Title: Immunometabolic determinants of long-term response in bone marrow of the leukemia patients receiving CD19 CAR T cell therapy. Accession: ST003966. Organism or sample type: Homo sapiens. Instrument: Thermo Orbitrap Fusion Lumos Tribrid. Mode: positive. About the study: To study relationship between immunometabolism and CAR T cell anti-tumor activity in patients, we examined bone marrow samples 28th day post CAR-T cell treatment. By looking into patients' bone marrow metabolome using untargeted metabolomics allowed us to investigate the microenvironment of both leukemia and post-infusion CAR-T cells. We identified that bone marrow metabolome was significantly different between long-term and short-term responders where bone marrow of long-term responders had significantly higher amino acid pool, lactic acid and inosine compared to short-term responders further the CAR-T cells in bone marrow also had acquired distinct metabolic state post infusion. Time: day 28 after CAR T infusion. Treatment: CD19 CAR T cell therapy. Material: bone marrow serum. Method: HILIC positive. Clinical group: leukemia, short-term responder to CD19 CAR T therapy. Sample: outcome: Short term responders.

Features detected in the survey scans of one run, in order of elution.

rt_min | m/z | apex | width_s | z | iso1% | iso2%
11.41 | 126.1365 | 1.1e6 | 11 | - | - | -
11.41 | 236.1840 | 9.9e5 | 233 | - | - | -
11.42 | 223.1178 | 3.8e5 | 139 | - | - | -
11.45 | 139.9880 | 6.2e5 | 10 | - | - | -
11.45 | 278.9542 | 3.5e5 | 105 | - | - | -
11.46 | 125.1073 | 6.9e5 | 9 | - | - | -
11.46 | 141.0052 | 5.5e5 | 7 | - | - | -
11.46 | 344.9847 | 3.1e5 | 90 | - | - | -
11.46 | 309.9923 | 2.1e5 | 102 | - | - | -
11.46 | 247.0076 | 1.6e5 | 87 | - | - | -
11.47 | 104.9923 | 8.0e5 | 7 | - | - | -
11.50 | 104.9923 | 6.9e5 | 2 | - | - | -
11.50 | 186.9954 | 3.4e5 | 115 | - | - | -
11.59 | 151.0965 | 1.5e6 | 53 | - | - | -
11.59 | 284.1706 | 2.4e5 | 125 | - | - | -
11.62 | 125.1073 | 7.4e5 | 10 | - | - | -
11.63 | 217.1048 | 1.9e6 | 132 | - | - | -
11.63 | 173.0785 | 1.5e6 | 133 | - | - | -
11.63 | 291.2533 | 6.3e5 | 134 | - | - | -
11.63 | 118.0862 | 3.5e5 | 31 | - | - | -
11.63 | 149.0234 | 1.9e5 | 127 | - | - | -
11.63 | 126.0913 | 3.8e5 | 41 | - | - | -
11.65 | 336.3110 | 1.7e5 | 50 | - | - | -
11.65 | 269.2097 | 1.7e5 | 139 | - | - | -
11.67 | 308.2798 | 4.3e5 | 130 | - | - | -
11.67 | 124.0869 | 2.8e5 | 24 | - | - | -
11.67 | 327.2509 | 2.3e5 | 35 | - | - | -
11.68 | 391.2845 | 2.5e5 | 124 | - | - | -
11.68 | 133.0859 | 2.1e5 | 153 | - | - | -
11.68 | 283.2248 | 2.1e5 | 39 | - | - | -
11.68 | 256.1756 | 2.1e5 | 120 | - | - | -
11.69 | 274.2742 | 2.4e5 | 47 | 1 | 21 | -
11.69 | 149.0598 | 1.8e5 | 116 | - | - | -
11.70 | 104.9923 | 7.2e5 | 14 | - | - | -
11.71 | 168.1231 | 2.5e5 | 115 | - | - | -
11.72 | 80.1310 | 7.7e5 | 21 | 1 | 6 | -
11.73 | 89.0597 | 3.6e5 | 150 | - | - | -
11.74 | 126.1365 | 1.1e6 | 47 | - | - | -
11.74 | 239.1491 | 8.3e5 | 160 | - | - | -
11.74 | 74.0964 | 6.6e5 | 30 | - | - | -
11.78 | 104.9923 | 7.1e5 | 38 | - | - | -
11.79 | 124.0869 | 3.0e5 | 20 | - | - | -
11.84 | 240.1443 | 2.8e5 | 130 | - | - | -
11.97 | 80.1310 | 7.1e5 | 6 | - | - | -
12.00 | 118.0862 | 3.4e5 | 8 | - | - | -
12.06 | 74.0964 | 6.3e5 | 7 | - | - | -
12.08 | 663.4536 | 7.9e5 | 12 | 1 | 44 | 11
12.08 | 80.1310 | 6.5e5 | 4 | - | - | -
12.08 | 680.4799 | 2.7e5 | 13 | 1 | 45 | -
12.12 | 537.3946 | 1.7e5 | 11 | 1 | 35 | -
12.13 | 142.9481 | 1.7e5 | 59 | - | - | -
12.18 | 80.1310 | 6.3e5 | 10 | - | - | -
12.19 | 74.0964 | 7.0e5 | 6 | - | - | -
12.26 | 236.9983 | 2.4e5 | 71 | - | - | -
12.27 | 83.0604 | 5.5e5 | 13 | - | - | -
12.28 | 118.0862 | 3.6e5 | 19 | - | - | -
12.30 | 74.0964 | 8.0e5 | 10 | - | - | -
12.32 | 241.0234 | 4.7e5 | 71 | 1 | 9 | -
12.33 | 80.1310 | 6.6e5 | 5 | - | - | -
12.38 | 80.1310 | 6.7e5 | 12 | - | - | -
12.39 | 83.0604 | 5.6e5 | 4 | - | - | -
12.39 | 124.0869 | 3.5e5 | 21 | - | - | -
12.43 | 144.9822 | 3.6e5 | 120 | - | - | -
12.43 | 124.0869 | 3.5e5 | 3 | - | - | -
12.47 | 118.0862 | 3.4e5 | 14 | - | - | -
12.48 | 74.0964 | 7.3e5 | 5 | - | - | -
12.50 | 126.1365 | 9.5e5 | 9 | - | - | -
12.54 | 125.1073 | 1.0e6 | 61 | - | - | -
12.55 | 74.0964 | 7.9e5 | 4 | - | - | -
12.60 | 124.0869 | 4.2e5 | 5 | - | - | -
12.62 | 80.1310 | 6.3e5 | 8 | - | - | -
12.65 | 83.0604 | 5.9e5 | 14 | - | - | -
12.67 | 74.0964 | 7.8e5 | 6 | - | - | -
12.68 | 178.2885 | 1.9e5 | 3 | - | - | -
12.69 | 83.0603 | 6.0e5 | 6 | - | - | -
12.70 | 124.0869 | 4.2e5 | 4 | 1 | 8 | -
12.71 | 74.0964 | 9.2e5 | 5 | - | - | -
12.71 | 408.3085 | 2.2e5 | 124 | - | - | -
12.72 | 126.1364 | 9.5e5 | 21 | - | - | -
12.72 | 80.1310 | 6.2e5 | 3 | - | - | -
12.73 | 104.1070 | 3.7e5 | 13 | - | - | -
12.77 | 83.0603 | 6.3e5 | 3 | - | - | -
12.78 | 118.0862 | 3.3e5 | 15 | - | - | -
12.83 | 124.0869 | 5.1e5 | 13 | - | - | -
12.87 | 74.0964 | 8.9e5 | 5 | - | - | -
12.88 | 126.1364 | 8.2e5 | 2 | - | - | -
12.91 | 83.0603 | 6.2e5 | 7 | - | - | -
12.92 | 80.1310 | 6.2e5 | 8 | - | - | -
12.95 | 104.1070 | 5.1e5 | 12 | - | - | -
12.95 | 122.0964 | 3.4e5 | 52 | - | - | -
12.97 | 126.1364 | 9.5e5 | 14 | - | - | -
12.98 | 83.0604 | 6.4e5 | 8 | - | - | -
12.99 | 74.0964 | 9.2e5 | 8 | - | - | -
12.99 | 104.1070 | 6.4e5 | 5 | - | - | -
13.00 | 124.0869 | 4.9e5 | 4 | - | - | -
13.05 | 118.0862 | 3.1e5 | 15 | - | - | -
13.06 | 124.0869 | 4.8e5 | 5 | - | - | -
13.08 | 178.2890 | 1.9e5 | 6 | - | - | -
13.13 | 162.9070 | 3.3e5 | 117 | - | - | -
13.14 | 124.0869 | 5.2e5 | 4 | 1 | 8 | -
